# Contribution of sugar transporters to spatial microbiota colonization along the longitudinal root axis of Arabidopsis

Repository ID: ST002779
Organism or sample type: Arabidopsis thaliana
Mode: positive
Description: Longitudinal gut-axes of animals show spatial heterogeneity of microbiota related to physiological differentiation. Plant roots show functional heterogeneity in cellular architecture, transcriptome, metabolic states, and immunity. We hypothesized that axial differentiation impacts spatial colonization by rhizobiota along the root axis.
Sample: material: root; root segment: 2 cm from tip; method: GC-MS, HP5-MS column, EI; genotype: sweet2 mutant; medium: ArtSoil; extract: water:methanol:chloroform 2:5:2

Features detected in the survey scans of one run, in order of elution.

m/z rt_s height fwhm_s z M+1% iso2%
369.1 908 4.2e3 2 1 30 23
339.0 908 2.9e3 2 - - -
145.0 908 2.8e3 2 - - -
533.0 908 2.8e3 2 1 50 -
385.0 908 2.6e3 2 1 42 -
477.0 908 2.2e3 2 1 33 15
489.0 908 2.0e3 2 1 48 28
96.0 908 1.6e3 5 - - -
535.0 908 1.6e3 2 1 41 -
461.0 908 9.9e3 2 1 45 -
401.0 908 8.5e3 2 1 36 26
250.9 908 2.4e3 2 - - -
192.9 908 2.3e3 3 - - -
487.1 908 2.2e3 2 1 38 -
413.0 908 1.6e3 2 - - -
463.0 908 3.1e3 2 1 44 16
266.0 908 1.8e3 2 - - -
361.1 910 4.6e3 2 1 40 20
204.0 910 3.3e3 3 - - -
243.0 910 1.9e3 2 - - -
332.1 910 1.6e3 2 - - -
217.1 910 1.2e4 2 1 26 18
88.0 914 1.6e3 2 - - -
331.1 915 2.7e3 3 - - -
188.0 915 1.6e3 4 - - -
246.0 917 2.0e3 2 - - -
333.1 919 2.7e3 2 - - -
361.1 920 3.6e3 2 - - -
292.1 920 2.5e3 3 - - -
319.1 920 3.3e3 3 1 31 24
243.0 920 2.2e3 2 - - -
157.0 920 1.9e3 3 - - -
129.0 920 6.3e3 2 - - -
103.0 920 5.7e3 3 - - -
189.0 920 5.2e3 2 - - -
143.0 920 2.1e3 2 - - -
169.0 920 2.1e3 2 - - -
190.0 920 1.8e3 2 - - -
117.0 920 3.8e3 4 - - -
305.1 920 2.4e3 3 - - -
